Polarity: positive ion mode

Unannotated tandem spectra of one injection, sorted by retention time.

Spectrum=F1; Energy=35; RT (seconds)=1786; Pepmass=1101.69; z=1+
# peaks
pic 339.19 / 5
pic 372.20 / 3
pic 485.20 / 16
pic 486.27 / 8
pic 504.20 / 3
pic 536.29 / 3
pic 607.29 / 9
pic 632.29 / 2
pic 637.32 / 2
pic 647.26 / 29
pic 665.25 / 100
pic 745.31 / 3
pic 834.39 / 2
pic 859.48 / 3
pic 873.52 / 2
pic 891.42 / 10
pic 892.42 / 6
pic 970.60 / 6
pic 988.42 / 4
pic 1043.38 / 17
pic 1083.51 / 28

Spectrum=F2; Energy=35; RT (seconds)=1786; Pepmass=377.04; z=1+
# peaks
pic 307.96 / 30
pic 308.98 / 100

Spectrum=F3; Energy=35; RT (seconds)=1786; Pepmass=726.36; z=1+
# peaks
pic 211.00 / 3
pic 238.19 / 11
pic 267.55 / 38
pic 317.19 / 5
pic 347.48 / 12
pic 352.27 / 10
pic 362.15 / 6
pic 383.06 / 100
pic 383.98 / 34
pic 423.06 / 7
pic 433.45 / 11
pic 460.58 / 10
pic 467.17 / 5
pic 514.71 / 13
pic 562.39 / 4
pic 583.25 / 5
pic 608.26 / 85
pic 609.44 / 73
pic 612.45 / 22
pic 665.90 / 8
pic 667.36 / 49
pic 670.86 / 17
pic 683.00 / 11
pic 707.44 / 26
pic 710.88 / 27
pic 714.52 / 5

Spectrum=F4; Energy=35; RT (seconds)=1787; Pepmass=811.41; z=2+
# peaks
pic 456.23 / 3
pic 657.25 / 2
pic 665.78 / 6
pic 666.57 / 6
pic 680.15 / 50
pic 681.06 / 8
pic 722.47 / 6
pic 723.11 / 8
pic 727.72 / 3
pic 736.59 / 100
pic 737.47 / 22
pic 787.81 / 8
pic 788.50 / 12
pic 792.67 / 3
pic 793.41 / 5
pic 794.20 / 3
pic 801.77 / 4
pic 994.46 / 4
pic 1065.48 / 6
pic 1066.53 / 4
pic 1164.54 / 14
pic 1165.56 / 11
pic 1166.57 / 3
pic 1221.60 / 8
pic 1222.61 / 4

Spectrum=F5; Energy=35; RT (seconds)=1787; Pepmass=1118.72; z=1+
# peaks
pic 833.75 / 37
pic 886.36 / 92
pic 1004.58 / 49
pic 1087.81 / 65
pic 1100.36 / 100

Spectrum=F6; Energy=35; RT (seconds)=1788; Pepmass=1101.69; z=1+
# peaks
pic 339.19 / 4
pic 357.08 / 3
pic 391.24 / 3
pic 485.34 / 16
pic 486.27 / 8
pic 504.24 / 6
pic 598.54 / 2
pic 607.21 / 10
pic 619.53 / 2
pic 632.35 / 3
pic 637.35 / 3
pic 647.37 / 26
pic 665.26 / 100
pic 745.33 / 3
pic 834.30 / 3
pic 873.75 / 3
pic 891.42 / 7
pic 892.52 / 7
pic 970.45 / 6
pic 988.40 / 5
pic 1043.36 / 24
pic 1073.43 / 3
pic 1083.56 / 27

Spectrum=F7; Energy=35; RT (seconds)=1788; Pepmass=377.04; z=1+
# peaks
pic 308.00 / 31
pic 309.00 / 100

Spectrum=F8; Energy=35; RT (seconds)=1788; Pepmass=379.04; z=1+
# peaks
pic 310.05 / 39
pic 310.99 / 100

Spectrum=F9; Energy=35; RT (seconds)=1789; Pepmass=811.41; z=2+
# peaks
pic 308.24 / 4
pic 456.27 / 2
pic 665.84 / 6
pic 666.56 / 10
pic 679.81 / 21
pic 680.51 / 35
pic 681.46 / 3
pic 722.33 / 6
pic 723.10 / 13
pic 727.68 / 4
pic 728.42 / 2
pic 736.67 / 100
pic 737.47 / 24
pic 788.27 / 23
pic 789.11 / 3
pic 792.81 / 2
pic 793.63 / 8
pic 801.69 / 4
pic 994.50 / 4
pic 995.61 / 2
pic 1065.51 / 6
pic 1066.60 / 6
pic 1164.54 / 12
pic 1165.60 / 15
pic 1166.54 / 5
pic 1221.57 / 6
pic 1222.62 / 6
pic 1223.73 / 3

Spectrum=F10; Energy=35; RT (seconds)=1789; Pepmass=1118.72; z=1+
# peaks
pic 838.73 / 100
pic 1100.41 / 91

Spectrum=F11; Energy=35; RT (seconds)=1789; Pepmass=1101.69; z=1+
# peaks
pic 339.29 / 4
pic 372.48 / 2
pic 391.36 / 4
pic 485.36 / 18
pic 486.38 / 6
pic 504.32 / 5
pic 514.30 / 2
pic 536.25 / 2
pic 598.32 / 2
pic 607.23 / 7
pic 632.31 / 3
pic 647.33 / 30
pic 665.30 / 100
pic 745.27 / 2
pic 834.39 / 3
pic 873.66 / 2
pic 891.27 / 7
pic 892.33 / 5
pic 970.44 / 6
pic 988.46 / 4
pic 1043.40 / 19
pic 1073.70 / 3
pic 1083.65 / 26

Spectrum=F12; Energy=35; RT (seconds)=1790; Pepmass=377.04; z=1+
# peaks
pic 308.05 / 40
pic 308.97 / 100

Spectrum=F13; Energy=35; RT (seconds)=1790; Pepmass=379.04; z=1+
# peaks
pic 310.03 / 37
pic 310.97 / 100

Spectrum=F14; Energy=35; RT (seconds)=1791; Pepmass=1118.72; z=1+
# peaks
pic 631.44 / 77
pic 679.97 / 100
pic 907.04 / 77

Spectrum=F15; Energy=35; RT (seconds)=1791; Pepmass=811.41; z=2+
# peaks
pic 308.25 / 3
pic 538.40 / 3
pic 666.21 / 13
pic 667.10 / 2
pic 680.12 / 46
pic 680.94 / 15
pic 722.49 / 7
pic 723.12 / 9
pic 727.83 / 5
pic 728.55 / 4
pic 736.72 / 100
pic 737.47 / 29
pic 788.21 / 16
pic 789.02 / 7
pic 793.60 / 10
pic 794.55 / 5
pic 801.96 / 7
pic 994.54 / 3
pic 1065.45 / 6
pic 1066.47 / 6
pic 1067.55 / 2
pic 1164.51 / 8
pic 1165.47 / 17
pic 1166.52 / 4
pic 1221.52 / 5
pic 1222.57 / 8

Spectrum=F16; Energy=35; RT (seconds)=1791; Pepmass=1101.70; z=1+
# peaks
pic 339.19 / 9
pic 391.28 / 3
pic 485.25 / 21
pic 486.22 / 9
pic 504.23 / 6
pic 514.32 / 3
pic 536.40 / 4
pic 598.45 / 4
pic 607.24 / 9
pic 632.41 / 3
pic 647.38 / 35
pic 664.72 / 8
pic 665.34 / 100
pic 834.33 / 2
pic 891.39 / 7
pic 892.45 / 8
pic 970.55 / 5
pic 988.44 / 4
pic 1043.34 / 20
pic 1073.45 / 5
pic 1083.66 / 30

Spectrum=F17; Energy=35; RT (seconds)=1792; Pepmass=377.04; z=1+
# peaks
pic 307.97 / 31
pic 308.97 / 100

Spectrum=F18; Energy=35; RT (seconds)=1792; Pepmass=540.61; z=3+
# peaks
pic 289.38 / 24
pic 301.23 / 7
pic 308.50 / 14
pic 314.37 / 33
pic 327.30 / 16
pic 391.32 / 8
pic 445.19 / 17
pic 456.26 / 23
pic 462.35 / 38
pic 469.86 / 11
pic 479.23 / 21
pic 482.83 / 62
pic 496.06 / 41
pic 501.85 / 53
pic 511.16 / 23
pic 511.92 / 14
pic 523.35 / 71
pic 531.83 / 95
pic 665.92 / 32
pic 679.57 / 36
pic 680.66 / 22
pic 736.45 / 100
pic 1065.71 / 12

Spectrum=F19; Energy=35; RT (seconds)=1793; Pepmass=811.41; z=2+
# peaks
pic 308.27 / 3
pic 439.11 / 2
pic 456.25 / 2
pic 538.31 / 2
pic 666.27 / 15
pic 680.14 / 50
pic 680.99 / 12
pic 722.79 / 10
pic 723.58 / 4
pic 727.72 / 3
pic 736.66 / 100
pic 737.43 / 22
pic 788.14 / 13
pic 788.87 / 5
pic 793.24 / 5
pic 793.98 / 6
pic 801.72 / 5
pic 994.46 / 4
pic 1065.53 / 7
pic 1066.45 / 6
pic 1164.55 / 14
pic 1165.59 / 11
pic 1166.57 / 4
pic 1221.57 / 6
pic 1222.63 / 5

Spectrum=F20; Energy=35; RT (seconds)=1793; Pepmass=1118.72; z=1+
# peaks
pic 618.60 / 27
pic 646.58 / 15
pic 666.63 / 8
pic 833.36 / 12
pic 864.27 / 7
pic 909.38 / 8
pic 1100.67 / 100

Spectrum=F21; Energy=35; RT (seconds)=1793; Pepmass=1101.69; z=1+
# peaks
pic 339.29 / 5
pic 357.23 / 2
pic 372.19 / 2
pic 391.36 / 3
pic 485.31 / 24
pic 486.35 / 7
pic 504.31 / 4
pic 514.25 / 2
pic 536.23 / 3
pic 598.23 / 2
pic 607.23 / 10
pic 632.39 / 3
pic 647.35 / 29
pic 665.27 / 100
pic 745.35 / 3
pic 873.40 / 2
pic 891.35 / 9
pic 892.42 / 5
pic 970.58 / 5
pic 988.43 / 4
pic 1043.50 / 16
pic 1073.49 / 3
pic 1083.66 / 33

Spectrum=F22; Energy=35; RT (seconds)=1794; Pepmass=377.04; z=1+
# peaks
pic 307.98 / 31
pic 308.97 / 100

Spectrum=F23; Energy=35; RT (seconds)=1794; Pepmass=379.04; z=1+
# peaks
pic 310.00 / 29
pic 310.98 / 100

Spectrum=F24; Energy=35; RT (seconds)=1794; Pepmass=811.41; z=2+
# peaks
pic 308.28 / 4
pic 439.19 / 3
pic 666.13 / 16
pic 667.00 / 5
pic 680.20 / 78
pic 681.64 / 2
pic 722.35 / 9
pic 723.06 / 12
pic 727.69 / 7
pic 728.46 / 3
pic 736.31 / 72
pic 737.01 / 100
pic 737.98 / 5
pic 788.23 / 31
pic 789.34 / 3
pic 793.18 / 10
pic 793.84 / 6
pic 802.09 / 7
pic 994.39 / 3
pic 995.48 / 3
pic 1065.48 / 11
pic 1066.49 / 9
pic 1164.59 / 22
pic 1165.58 / 17
pic 1166.58 / 4
pic 1221.56 / 8
pic 1222.55 / 9
pic 1223.43 / 3

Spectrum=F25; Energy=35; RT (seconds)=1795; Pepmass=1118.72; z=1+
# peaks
pic 643.87 / 24
pic 794.24 / 59
pic 795.33 / 20
pic 1005.70 / 24
pic 1025.37 / 100
pic 1028.58 / 22
pic 1050.29 / 46

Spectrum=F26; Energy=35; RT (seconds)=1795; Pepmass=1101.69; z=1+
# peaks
pic 339.14 / 6
pic 372.17 / 2
pic 391.31 / 4
pic 485.30 / 20
pic 486.37 / 5
pic 504.32 / 6
pic 514.23 / 3
pic 536.33 / 3
pic 607.37 / 8
pic 632.32 / 5
pic 637.43 / 2
pic 647.33 / 25
pic 665.25 / 100
pic 859.38 / 3
pic 891.36 / 6
pic 892.36 / 3
pic 970.46 / 4
pic 988.29 / 4
pic 1043.40 / 22
pic 1073.63 / 2
pic 1082.99 / 2
pic 1083.60 / 27

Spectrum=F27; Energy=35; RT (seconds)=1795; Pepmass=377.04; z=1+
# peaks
pic 308.13 / 39
pic 309.02 / 100

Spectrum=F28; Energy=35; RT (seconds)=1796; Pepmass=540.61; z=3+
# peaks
pic 257.36 / 20
pic 269.19 / 20
pic 287.26 / 18
pic 308.95 / 21
pic 367.49 / 33
pic 422.20 / 8
pic 450.78 / 20
pic 456.73 / 29
pic 464.32 / 43
pic 483.69 / 72
pic 497.43 / 14
pic 523.23 / 53
pic 531.48 / 100
pic 582.35 / 20
pic 736.17 / 100

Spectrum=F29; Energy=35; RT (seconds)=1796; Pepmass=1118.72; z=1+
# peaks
pic 648.07 / 100
pic 763.30 / 42
pic 910.39 / 29
pic 1010.86 / 73

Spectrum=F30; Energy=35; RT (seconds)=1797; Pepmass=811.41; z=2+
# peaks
pic 308.32 / 2
pic 665.83 / 6
pic 666.54 / 15
pic 680.19 / 55
pic 680.98 / 13
pic 722.37 / 5
pic 723.01 / 10
pic 727.67 / 5
pic 728.50 / 5
pic 736.66 / 100
pic 737.47 / 29
pic 788.16 / 22
pic 789.07 / 6
pic 793.57 / 11
pic 794.39 / 3
pic 801.88 / 4
pic 802.61 / 2
pic 994.47 / 5
pic 995.52 / 2
pic 1065.48 / 4
pic 1066.59 / 7
pic 1067.46 / 3
pic 1164.50 / 13
pic 1165.51 / 14
pic 1166.57 / 4
pic 1221.52 / 6
pic 1222.72 / 9
